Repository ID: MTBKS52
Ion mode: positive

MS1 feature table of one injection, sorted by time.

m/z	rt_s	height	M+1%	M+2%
117.936	11	2.6e1	-	-
186.959	11	2.8e1	-	-
130.967	12	4.5e1	-	-
145.932	15	2.6e1	-	-
117.938	18	2.8e1	-	-
143.962	21	2.0e1	-	-
145.931	25	2.7e1	-	-
143.958	25	2.1e1	-	-
128.953	29	4.6e1	-	-
130.967	32	4.3e1	-	-
117.935	35	2.4e1	-	-
145.929	37	2.8e1	-	-
123.040	42	4.1e1	-	-
928.796	42	4.1e1	-	-
811.815	42	2.0e1	-	-
869.820	43	8.6e1	-	-
868.835	43	7.9e1	-	-
441.877	43	7.6e1	-	-
110.317	43	6.8e1	-	-
871.814	43	6.7e1	-	-
727.858	43	6.6e1	-	-
499.900	43	6.3e1	-	-
899.791	43	5.9e1	-	-
784.817	43	5.7e1	-	-
675.819	43	5.6e1	-	-
298.938	43	5.5e1	-	-
132.999	43	5.2e1	-	-
445.829	43	5.0e1	-	-
842.834	43	5.0e1	-	-
538.886	43	4.8e1	-	-
680.829	43	4.8e1	-	-
866.840	43	4.4e1	-	-
105.004	43	4.3e1	-	-
368.876	43	4.2e1	-	-
843.820	43	3.9e1	-	-
116.989	43	3.7e1	-	-
244.869	43	3.6e1	-	-
984.795	43	3.6e1	65	-
684.821	43	3.6e1	61	-
885.800	43	3.5e1	-	-
759.823	43	3.4e1	-	-
637.803	43	2.9e1	-	-
1099.758	43	2.8e1	-	-
871.309	43	2.7e1	-	-
539.884	43	2.7e1	-	-
869.322	43	2.7e1	-	-
1041.787	43	2.5e1	-	-
605.861	43	2.5e1	-	-
130.018	43	2.5e1	-	-
813.836	43	2.5e1	-	-
244.008	43	2.3e1	-	-
1213.763	43	2.2e1	-	-
943.301	43	2.1e1	-	-
1242.725	43	2.0e1	-	-
583.893	43	8.7e1	-	-
497.906	43	7.3e1	-	-
757.833	43	7.2e1	-	-
726.862	43	7.0e1	-	-
215.917	43	6.4e1	-	-
300.904	43	6.4e1	-	-
840.839	43	5.3e1	-	-
872.797	43	5.3e1	-	-
898.805	43	4.4e1	-	-
115.989	43	4.4e1	-	-
698.860	43	4.2e1	-	-
110.679	43	4.1e1	-	-
867.829	43	4.1e1	-	-
787.805	43	3.7e1	-	-
598.821	43	3.4e1	-	-
839.839	43	3.4e1	-	-
697.864	43	3.4e1	-	-
470.914	43	3.3e1	-	-
855.834	43	3.0e1	-	-
469.908	43	2.9e1	-	-
540.867	43	2.6e1	-	-
110.547	43	2.6e1	-	-
328.895	43	2.5e1	-	-
110.264	43	2.5e1	-	-
113.014	43	2.5e1	-	-
911.800	43	2.5e1	-	-
257.943	43	2.1e1	-	-
1000.278	43	2.1e1	-	-
1185.772	43	2.0e1	-	-
874.799	43	1.9e1	-	-
828.298	43	1.9e1	-	-
255.942	44	8.5e1	-	-
557.856	44	7.8e1	-	-
451.899	44	6.4e1	-	-
100.025	44	6.0e1	-	-
529.865	44	5.7e1	-	-
783.813	44	5.1e1	-	-
814.806	44	4.1e1	-	-
900.775	44	3.7e1	-	-
616.844	44	3.6e1	-	-
265.936	44	2.6e1	-	-
1014.775	44	2.6e1	-	-
900.287	44	2.5e1	-	-
957.780	44	2.2e1	-	-
650.833	44	2.2e1	-	-
256.942	44	5.6e1	-	-
141.962	44	5.4e1	-	-
481.851	44	4.4e1	-	-
152.036	44	3.8e1	-	-
301.897	45	4.4e1	-	-
367.874	45	3.5e1	-	-
468.910	45	2.8e1	-	-
304.154	50	4.2e1	-	-
430.779	51	8.6e1	-	-
336.948	51	4.5e1	-	-
388.903	51	4.6e1	-	-
285.014	51	3.1e1	-	-
177.063	52	5.5e1	-	-
221.029	52	2.7e1	-	-
158.922	53	2.4e1	-	-
343.081	53	2.0e1	-	-
159.051	54	4.6e1	-	-
1189.420	55	7.2e1	-	-
427.090	55	5.4e1	-	-
111.045	55	4.0e1	-	-
1921.104	55	3.4e1	-	-
832.295	55	3.1e1	-	-
1038.833	55	3.1e1	-	-
696.216	56	8.4e1	61	-
1749.541	56	8.4e1	85	-
163.060	56	8.2e1	-	-
136.061	56	7.1e1	-	-
337.085	56	6.9e1	-	-
885.245	56	6.3e1	-	-
134.048	56	6.0e1	-	-
652.227	56	5.7e1	-	-
686.249	56	5.4e1	-	-
448.161	56	4.7e1	-	-
187.108	56	4.4e1	-	-
115.039	56	3.6e1	-	-
381.771	56	2.6e1	-	-
322.083	56	6.4e1	-	-
666.170	56	6.2e1	-	-
381.651	56	5.0e1	-	-
576.096	56	4.2e1	-	-
493.141	56	3.5e1	-	-
265.017	57	7.9e1	-	-
673.166	57	7.0e1	-	-
836.132	57	5.6e1	-	-
525.658	57	5.1e1	-	-
133.058	57	2.7e1	-	-
843.141	57	8.5e1	-	-
805.178	57	7.4e1	51	-
837.125	57	5.0e1	-	-
396.035	57	3.7e1	-	-
363.002	57	3.4e1	-	-
553.062	57	2.9e1	-	-
455.007	57	2.7e1	-	-
897.081	58	3.1e1	-	-
499.110	58	5.4e1	-	-
519.007	58	4.1e1	-	-
585.116	59	5.3e1	-	-
569.118	59	4.8e1	-	-
241.156	59	4.6e1	-	-
169.016	59	4.3e1	-	-
143.036	59	2.7e1	-	-
607.084	59	7.0e1	-	-
222.941	59	2.1e1	-	-
212.842	60	2.1e1	-	-
174.892	60	4.6e1	-	-
518.997	61	3.9e1	-	-
995.027	61	2.6e1	-	-
265.018	61	4.6e1	-	-
203.056	61	2.5e1	-	-
210.945	61	2.4e1	-	-
636.963	61	2.3e1	-	-
489.198	62	2.3e1	-	-
123.043	62	2.7e1	-	-
723.204	63	4.2e1	-	-
127.041	63	3.1e1	-	-
489.185	63	2.3e1	-	-
495.013	63	4.5e1	-	-
463.059	63	4.5e1	-	-
279.044	63	3.5e1	-	-
707.207	63	3.4e1	-	-
837.143	64	2.1e1	-	-
433.015	64	2.1e1	-	-
275.989	65	3.0e1	-	-
189.042	66	2.6e1	-	-
123.048	66	3.1e1	-	-
494.011	66	2.2e1	-	-
138.056	67	1.9e1	-	-
242.988	68	3.2e1	-	-
264.023	69	2.9e1	-	-
205.951	69	2.0e1	-	-
322.975	71	2.2e1	-	-
501.037	72	2.0e1	-	-
396.033	73	2.8e1	-	-
141.961	73	2.7e1	-	-
495.017	73	2.4e1	-	-
543.127	74	5.0e1	-	-
230.991	74	3.9e1	-	-
325.042	75	6.7e1	-	-
276.120	75	6.6e1	-	-
362.998	75	5.5e1	-	-
139.001	76	3.4e1	-	-
115.036	77	2.3e1	-	-
130.048	78	4.7e1	-	-
275.991	78	2.7e1	-	-
277.102	79	6.1e1	-	-
543.122	80	3.9e1	-	-
514.128	80	3.8e1	-	-
101.024	80	2.0e1	-	-
161.093	80	6.3e1	-	-
136.062	80	6.1e1	-	-
217.131	80	5.4e1	-	-
451.048	81	2.8e1	-	-
247.046	82	5.5e1	-	-
139.006	82	5.2e1	-	-
189.035	82	2.3e1	-	-
141.962	83	2.7e1	-	-
104.053	84	2.7e1	-	-
123.044	84	6.1e1	-	-
189.041	84	2.8e1	-	-
143.034	86	2.3e1	-	-
115.039	86	1.9e1	-	-
133.032	86	7.3e1	-	-
123.046	87	6.8e1	-	-
348.072	87	7.4e1	-	-
277.033	87	6.0e1	-	-
664.108	89	3.3e1	-	-
308.093	89	2.1e1	-	-
113.025	90	7.5e1	-	-
141.017	90	5.9e1	-	-
405.984	90	5.5e1	-	-
187.025	90	2.9e1	-	-
431.024	90	2.3e1	-	-
449.970	91	6.8e1	-	-
143.034	91	5.9e1	-	-
450.981	91	5.8e1	-	-
222.058	91	4.7e1	-	-
130.048	91	4.3e1	-	-
175.023	91	4.4e1	-	-
440.980	92	7.5e1	-	-
157.013	92	7.0e1	-	-
409.020	92	5.5e1	-	-
147.029	92	5.1e1	-	-
187.111	92	2.0e1	-	-
230.990	92	8.2e1	-	-
111.007	92	8.1e1	-	-
407.030	92	6.4e1	-	-
193.037	92	2.0e1	-	-
338.094	93	3.8e1	-	-
263.960	93	3.1e1	-	-
431.943	93	2.4e1	-	-
683.915	93	2.3e1	29	-
406.140	93	2.7e1	-	-
229.157	94	7.2e1	-	-
201.955	94	2.8e1	-	-
166.069	94	1.9e1	-	-
568.137	94	2.2e1	-	-
365.102	95	4.0e1	-	-
188.093	95	2.1e1	-	-
182.085	97	2.0e1	-	-
346.128	97	2.2e1	-	-
228.974	99	3.0e1	-	-
130.970	101	2.0e1	-	-
141.960	103	4.2e1	-	-
170.082	103	3.0e1	-	-
130.966	103	2.2e1	-	-
113.966	105	2.7e1	-	-
348.069	106	5.7e1	-	-
128.953	107	2.6e1	-	-
158.962	108	4.2e1	-	-
166.059	108	8.4e1	20	-
524.196	108	2.6e1	-	-
121.065	109	6.0e1	-	-
385.084	109	6.3e1	-	-
696.072	109	5.5e1	61	-
130.049	110	8.5e1	-	-
313.573	110	2.6e1	-	-
816.276	110	4.1e1	-	-
205.034	110	2.2e1	-	-
130.968	111	2.1e1	-	-
113.034	112	6.5e1	-	-
275.011	112	2.7e1	-	-
407.998	113	7.3e1	29	-
666.065	113	7.3e1	-	-
667.078	113	3.1e1	-	-
486.117	113	2.5e1	-	-
205.118	113	2.2e1	-	-
289.971	114	8.0e1	-	-
259.042	114	6.6e1	-	-
119.048	114	5.7e1	-	-
538.119	114	5.4e1	-	-
298.566	114	4.3e1	-	-
275.563	114	4.2e1	-	-
219.133	114	4.2e1	-	-
308.574	114	2.5e1	-	-
275.014	114	2.2e1	-	-
219.138	114	5.3e1	-	-
152.057	114	4.3e1	-	-
189.955	114	3.9e1	-	-
241.155	115	8.7e1	-	-
259.045	115	6.3e1	-	-
217.955	115	2.1e1	-	-
189.124	116	2.7e1	-	-
170.045	116	6.6e1	-	-
113.967	116	2.9e1	-	-
169.014	117	4.1e1	-	-
133.106	118	6.0e1	-	-
260.158	118	6.4e1	-	-
462.257	119	4.1e1	-	-
247.129	119	3.2e1	-	-
121.066	120	3.9e1	-	-
130.968	121	2.5e1	-	-
233.148	122	5.4e1	-	-
116.073	122	3.6e1	-	-
116.069	122	3.6e1	-	-
288.199	123	3.3e1	-	-
385.252	123	3.2e1	-	-
193.129	123	2.0e1	-	-
284.098	124	5.8e1	-	-
186.073	125	2.2e1	-	-
239.102	125	2.5e1	-	-
141.961	126	5.0e1	12	-
241.155	126	4.6e1	-	-
113.966	127	4.4e1	-	-
246.145	127	2.1e1	-	-
316.146	128	2.2e1	-	-
184.061	128	3.9e1	23	-
261.145	132	7.1e1	-	-
128.953	133	4.0e1	-	-
269.114	135	3.9e1	-	-
306.043	135	2.8e1	-	-
275.110	136	4.6e1	-	-
358.205	136	2.2e1	-	-
203.139	137	8.2e1	-	-
160.075	137	6.2e1	-	-
186.963	137	2.3e1	-	-
347.196	139	2.2e1	-	-
189.125	140	5.6e1	-	-
141.958	140	3.8e1	-	-
286.143	140	3.8e1	-	-
388.222	140	3.5e1	-	-
283.129	141	7.0e1	-	-
215.138	142	2.4e1	-	-
158.962	142	8.1e1	10	-
139.037	142	2.8e1	-	-
325.100	142	2.6e1	-	-
111.021	142	2.0e1	-	-
130.968	143	4.4e1	-	-
217.155	144	6.6e1	-	-
328.195	146	2.9e1	-	-
179.052	146	2.6e1	-	-
169.053	147	2.9e1	-	-
143.070	147	2.0e1	-	-
186.959	147	2.4e1	-	-
187.062	148	2.0e1	-	-
141.959	149	3.6e1	-	-
130.967	149	4.7e1	-	-
443.162	149	2.7e1	-	-
186.964	149	2.2e1	-	-
288.192	150	2.0e1	-	-
452.162	150	2.4e1	-	-
116.071	151	2.3e1	-	-
534.212	153	4.4e1	-	-
149.059	154	6.6e1	-	-
322.214	154	3.1e1	-	-
103.053	154	5.3e1	-	-
482.191	154	2.6e1	-	-
188.039	155	3.6e1	-	-
379.157	156	7.1e1	-	-
137.060	156	7.5e1	-	-
745.368	156	6.3e1	34	-
179.071	156	5.2e1	-	-
338.094	156	2.4e1	-	-
434.155	157	6.1e1	-	-
311.123	157	5.1e1	-	-
141.962	157	3.6e1	-	-
368.097	158	7.8e1	-	-
332.181	158	2.9e1	-	-
169.050	159	3.5e1	-	-
404.146	159	6.5e1	-	-
384.011	159	3.9e1	-	-
385.114	159	3.1e1	-	-
217.103	160	6.4e1	-	-
137.022	160	3.0e1	-	-
382.171	160	4.9e1	-	-
155.035	160	4.2e1	-	-
483.194	160	2.0e1	-	-
165.055	161	5.4e1	-	-
123.045	162	3.5e1	-	-
233.146	163	2.4e1	-	-
461.211	163	2.8e1	-	-
309.091	163	1.9e1	-	-
422.162	164	3.9e1	-	-
173.129	165	3.6e1	-	-
331.193	165	3.0e1	-	-
201.125	165	2.7e1	-	-
279.136	165	5.9e1	-	-
447.151	166	3.1e1	-	-
159.031	167	4.7e1	-	-
274.175	167	2.9e1	-	-
405.151	167	2.2e1	-	-
158.081	167	2.1e1	-	-
